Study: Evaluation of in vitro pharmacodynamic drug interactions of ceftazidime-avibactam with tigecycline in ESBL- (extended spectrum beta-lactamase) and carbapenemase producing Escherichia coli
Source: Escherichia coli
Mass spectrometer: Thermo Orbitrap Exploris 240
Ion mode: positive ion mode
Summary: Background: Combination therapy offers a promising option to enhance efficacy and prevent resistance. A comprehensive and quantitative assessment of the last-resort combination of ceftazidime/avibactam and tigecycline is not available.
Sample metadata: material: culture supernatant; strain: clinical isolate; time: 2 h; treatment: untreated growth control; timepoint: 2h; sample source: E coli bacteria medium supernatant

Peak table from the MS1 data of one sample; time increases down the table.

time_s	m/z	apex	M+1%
284	314.2070	3.2e6	17
284	288.1485	3.0e6	-
284	263.1957	2.4e6	-
284	263.1223	1.9e6	-
284	542.3539	1.3e6	-
284	120.0835	1.2e6	-
284	355.2028	8.7e5	-
284	166.0739	7.5e5	-
284	370.1734	6.9e6	18
284	228.4153	1.6e6	-
284	577.3414	9.0e5	-
284	171.1028	5.7e5	-
285	491.2857	6.4e6	26
285	526.2735	2.6e6	-
285	132.0983	2.1e6	-
285	190.0860	2.1e6	-
285	107.0490	1.6e6	-
285	481.2651	1.1e6	-
285	267.1102	9.3e5	-
285	355.2334	8.5e5	-
285	620.2910	6.1e5	-
286	264.1358	6.2e6	-
286	103.0541	4.5e6	-
286	131.0490	3.7e6	-
286	265.1426	3.5e6	-
286	65.7851	2.4e6	-
286	580.3332	2.3e6	-
286	523.2392	1.4e6	-
286	65.7845	8.6e5	-
286	316.1862	7.1e5	-
286	207.1125	5.8e5	-
286	91.0532	5.8e5	-
287	149.0595	7.0e6	14
287	166.0814	5.1e6	-
287	537.2548	2.7e6	-
287	600.3229	1.3e6	-
287	166.0947	1.2e6	-
287	166.0764	1.2e6	-
287	547.2520	8.4e5	-
288	166.0906	4.3e6	-
288	263.1505	3.5e6	-
288	166.0920	2.1e6	-
288	166.0575	1.5e6	-
288	192.1017	1.1e6	-
288	86.0942	1.0e6	-
288	121.0776	6.7e5	-
288	335.1707	6.4e5	-
289	166.0896	7.4e6	-
289	525.2700	7.3e6	-
289	285.1206	4.0e6	-
289	126.1007	3.2e6	-
289	263.1260	3.1e6	25
289	263.1582	2.3e6	-
289	166.0963	1.4e6	-
289	581.3364	1.0e6	-
289	468.2811	8.0e5	-
289	118.0649	6.2e5	-
290	247.1074	6.5e6	15
290	301.0945	5.2e6	-
290	305.1735	3.8e6	-
290	132.0983	3.7e6	-
290	228.4174	1.8e6	-
290	509.2387	1.5e6	35
291	70.0650	7.2e6	6
291	263.0794	1.9e6	-
291	245.1281	1.3e6	-
291	132.0805	1.3e6	-
291	634.3069	1.1e6	-
291	612.3048	8.7e5	-
291	604.2630	8.0e5	-
292	516.3383	2.8e6	27
292	576.3381	2.4e6	-
292	214.0860	1.6e6	-
292	171.1124	7.0e5	-
293	610.3546	2.9e6	41
293	158.0962	1.6e6	-
293	302.0977	7.1e5	-
294	550.3226	6.4e6	33
294	648.3102	8.3e5	-
294	258.1817	7.4e5	-
294	328.2226	6.4e5	-
294	104.0527	6.0e5	-
295	72.0806	2.3e6	-
295	440.2134	1.0e6	-
295	636.3592	6.2e5	-
295	352.1630	5.9e5	-
295	157.0969	5.7e5	-
296	288.1914	5.9e6	16
296	326.1472	3.3e6	-
296	540.2897	1.0e6	-
296	556.2632	7.6e5	-
297	503.2704	3.7e6	28
297	86.0945	3.6e6	-
297	197.1282	1.7e6	-
297	371.2648	1.0e6	-
297	373.2553	7.9e5	-
297	234.1486	6.3e5	-
297	489.2550	6.2e5	-
298	257.1738	4.7e6	-
298	408.2124	3.1e6	27
298	64.0445	6.3e5	-
298	132.1224	2.8e6	-
298	256.1857	2.5e6	-
298	256.1677	2.3e6	-
298	310.1733	1.4e6	-
298	626.3974	1.3e6	-
298	642.3486	9.2e5	-
299	334.1757	2.9e6	25
299	291.1335	2.0e6	-
299	330.2019	1.1e6	-
299	367.1050	8.9e5	-
299	563.3544	8.6e5	-
299	378.2021	8.1e5	-
299	145.1334	7.7e5	-
299	632.3369	5.9e5	-
300	133.0987	4.1e6	-
300	87.0933	1.5e6	-
300	256.1650	1.2e6	-
300	608.3640	7.6e5	-
300	143.1177	7.4e5	-
300	388.1973	6.8e5	-
300	186.1123	5.9e5	-
301	380.2176	3.7e6	27
301	254.1507	2.9e6	-
301	492.2123	2.5e6	42
301	336.1914	2.5e6	-
301	254.1487	1.2e6	-
301	321.1554	1.1e6	-
301	63.5406	7.9e5	-
301	293.1604	7.7e5	-
301	557.2961	7.2e5	-
301	418.1732	5.9e5	-
302	195.1126	3.0e6	14
302	409.1843	2.5e6	32
302	132.0818	1.8e6	-
302	591.2802	1.7e6	44
302	598.3225	1.5e6	38
302	132.1080	1.4e6	-
302	599.3752	1.2e6	-
302	374.1473	9.5e5	-
302	447.2021	6.5e5	-
302	311.1709	5.8e5	-
303	255.1582	6.5e6	9
303	633.3593	3.0e6	36
303	265.1457	1.6e6	-
303	228.4185	1.1e6	-
303	393.2103	1.0e6	-
304	72.0806	2.9e6	-
304	725.3386	1.0e6	56
305	624.3816	3.1e6	32
305	230.1861	1.5e6	-
305	281.0985	1.0e6	-
305	86.1074	8.3e5	-
305	585.3599	5.8e5	-
306	254.1722	1.5e6	-
306	582.2946	1.2e6	40
306	664.4137	7.1e5	-
306	200.1643	7.1e5	-
306	254.1745	6.3e5	-
306	254.2146	6.1e5	-
307	254.1679	2.1e6	-
308	390.1690	2.0e6	-
308	372.1761	1.8e6	21
308	158.1173	9.8e5	-
308	160.1079	8.9e5	-
309	74.0599	5.0e6	-
309	302.2070	2.1e6	17
310	371.2397	3.1e6	17
310	397.2553	1.4e6	30
310	414.2343	6.2e5	-
311	428.2498	1.6e6	27
311	458.2282	1.1e6	29
311	276.1590	7.0e5	-
312	646.3911	2.4e6	42
312	440.2498	1.5e6	18
312	277.0849	5.9e5	-
312	240.1453	3.4e6	17
312	120.0653	2.2e6	-
312	708.4277	8.1e5	-
312	243.1160	6.7e5	-
313	686.4222	2.6e6	46
313	259.1438	1.9e6	-
313	277.1676	1.5e6	-
313	181.0970	1.3e6	-
313	625.3366	1.2e6	35
313	649.3906	1.2e6	43
313	117.1021	1.1e6	-
313	579.2985	8.9e5	-
313	607.3802	7.1e5	-
313	228.1340	5.8e5	-
314	595.3262	7.3e6	34
314	358.1193	3.9e6	15
314	635.3751	1.5e6	37
314	497.2712	7.1e5	-
315	217.1368	2.9e6	10
315	398.1684	5.9e5	-
316	360.2125	7.5e6	19
316	593.3647	4.3e6	31
316	342.1454	2.3e6	22
316	245.1316	2.3e6	11
316	548.3105	1.7e6	37
316	256.0966	1.1e6	-
316	639.3191	9.4e5	30
317	534.2948	2.3e6	23
317	547.3265	2.1e6	31
317	84.0806	1.3e6	-
317	637.3578	1.2e6	42
317	545.3107	9.1e5	27
317	130.1054	7.4e5	-
317	458.2060	6.1e5	-
318	481.2650	4.8e6	26
318	449.2155	2.5e6	22
318	525.3024	2.1e6	29
318	562.2895	7.7e5	-
318	639.4066	5.7e5	-
319	144.1017	2.1e6	-
319	366.2020	1.6e6	30
319	433.2418	1.0e6	24
319	412.1841	9.8e5	-
319	588.3594	9.0e5	-
319	513.2814	6.9e5	-
320	382.2445	4.5e6	19
320	217.1603	9.1e5	-
320	618.3236	6.1e5	-
321	293.1128	1.4e6	-
321	316.1863	7.0e5	-
321	664.4016	6.7e5	47
321	228.1604	6.1e5	-
322	72.0806	7.3e6	6
322	424.2075	2.1e6	28
322	227.1389	1.7e6	-
322	218.1515	9.1e5	-
322	356.2176	8.8e5	-
322	171.1490	8.6e5	-
322	215.1456	7.9e5	-
323	72.0794	1.0e6	-
324	213.1232	3.3e6	-
324	115.0864	2.3e6	-
324	601.3913	1.5e6	32
324	197.1283	1.4e6	-
324	625.3909	1.1e6	27
324	610.3074	1.0e6	-
324	430.2739	7.0e5	-
325	211.1440	6.0e6	12
325	546.3490	4.3e6	28
325	70.0650	4.1e6	-
325	638.4227	3.3e6	35
325	229.1675	1.3e6	23
325	120.0806	6.2e6	-
325	209.1031	3.4e6	-
325	257.1605	1.4e6	-
325	577.3371	1.1e6	25
325	454.2140	5.9e5	-
325	559.3805	5.8e5	-
326	182.0922	1.8e6	-
326	300.1914	1.7e6	-
326	228.1778	9.3e5	-
326	587.3755	8.2e5	-
326	603.3702	7.7e5	-
327	69.0697	6.8e6	8
327	92.1101	4.8e6	-
327	178.0861	3.1e6	-
327	629.3859	2.1e6	33
327	366.2131	7.1e5	-
327	226.1466	6.2e5	-
327	642.4174	6.0e5	-
327	580.3331	5.7e5	-
328	657.3783	6.4e6	30
328	164.0704	5.0e6	12
328	673.3522	3.9e6	36
328	173.1283	3.2e6	-
328	275.2074	2.6e6	11
328	566.3210	2.1e6	30
328	437.2367	1.7e6	-
328	319.1991	1.6e6	-
328	691.4225	1.5e6	37
328	667.3686	9.6e5	-
328	570.3237	6.3e5	-
328	284.1715	6.1e5	-
328	433.2765	6.0e5	-
328	114.0912	5.9e5	-
329	453.2105	3.2e6	-
329	116.0817	3.0e6	-
329	350.1472	1.1e6	-
329	457.2635	8.7e5	-
329	537.3391	7.3e5	45
329	138.1155	5.9e5	-
329	529.3340	5.7e5	-
330	69.0697	6.9e6	-
330	429.2704	2.7e6	-
330	384.1584	1.9e6	19
330	677.4066	1.7e6	32
330	634.3436	1.6e6	-
330	132.1228	1.1e6	-
330	132.1064	1.0e6	-
330	297.1554	8.3e5	-
330	132.0802	7.3e5	-
330	228.4180	7.2e5	-
330	596.3758	6.5e5	-
330	132.1085	6.0e5	-
331	233.1606	5.7e6	8
331	132.1051	3.4e6	-
331	227.1520	1.6e6	-
331	156.0420	1.6e6	-
331	612.3590	1.4e6	27
332	221.0919	1.7e6	16
332	574.3436	7.5e5	-
333	394.1970	1.9e6	21
333	640.4017	1.3e6	31
333	226.1610	1.1e6	-
333	585.3595	8.0e5	-
334	209.1283	6.0e6	14
335	132.0653	1.6e6	-
335	343.2337	1.5e6	16
335	159.0762	1.3e6	-
335	575.3214	1.3e6	28
335	588.3018	1.0e6	-
335	322.1758	9.9e5	21
335	603.3491	7.2e5	-
336	669.3593	1.0e6	44
336	274.1871	8.1e5	-
337	444.2124	6.8e6	23
337	212.1392	2.1e6	15
337	295.1527	6.9e5	-
338	596.3393	2.0e6	37
338	589.3220	1.0e6	32
338	257.1467	8.9e5	-
338	344.1925	7.6e5	-
339	296.1624	6.0e5	-
340	408.2125	1.1e6	30
340	521.2601	8.0e5	29
340	644.3312	6.2e5	43
342	378.2020	3.5e6	23
343	227.1024	5.6e6	-
343	70.0649	4.2e6	-
343	452.2499	3.4e6	23
344	488.3185	2.4e6	23
344	358.1606	1.3e6	20
344	255.1583	1.1e6	17
345	118.0837	2.3e6	-
345	216.1358	1.9e6	-
345	454.2655	1.1e6	21
345	119.0831	1.0e6	-
346	377.1849	2.4e6	11
346	236.1684	1.9e6	-
346	228.1057	8.1e5	-
347	118.0894	1.6e6	-
347	120.0903	8.6e5	-
347	118.0688	6.2e5	-
347	132.1051	5.8e5	-
348	577.2969	1.3e6	35
349	215.1307	5.7e6	-
349	215.0973	1.2e6	-
350	150.0581	7.4e6	-
350	215.1440	7.1e6	-
350	314.2183	4.9e6	22
350	237.1233	4.7e6	14
350	120.0805	4.6e6	-
350	546.3489	4.5e6	27
350	431.2971	3.6e6	17
350	329.1492	1.9e6	27
350	320.1634	8.1e5	-
350	635.3966	7.4e5	-
350	132.0983	5.8e5	-
351	441.2339	2.7e6	20
351	592.3330	1.4e6	25
352	70.0637	5.2e6	9
352	169.1333	1.9e6	-
352	340.1838	1.7e6	-
352	104.0526	9.7e5	-
352	253.0947	7.7e5	-
352	140.0680	7.0e5	-
352	356.1578	2.7e6	-
352	447.2233	1.4e6	24
352	390.2343	6.5e5	-
353	374.2282	4.4e6	24
353	588.3593	2.4e6	26
353	348.2025	1.3e6	20
353	228.4163	9.1e5	-
354	141.0656	2.7e6	-
354	296.1681	1.4e6	-
354	603.3698	1.3e6	39
354	215.1833	1.2e6	-
354	403.2546	8.2e5	-
355	500.3072	3.3e6	26
355	574.3435	1.9e6	-
355	288.1913	1.8e6	-
355	566.3173	1.8e6	35
355	502.3229	1.4e6	30
355	352.1864	1.3e6	-
355	308.1576	7.3e5	-
355	435.1999	7.0e5	-
356	495.2808	2.5e6	34
356	429.2702	2.0e6	27
356	182.0810	1.7e6	-
356	611.3750	1.2e6	35
356	512.2705	6.7e5	-
356	427.2549	5.9e5	-
356	132.1052	5.8e5	-
357	488.3072	4.3e6	26
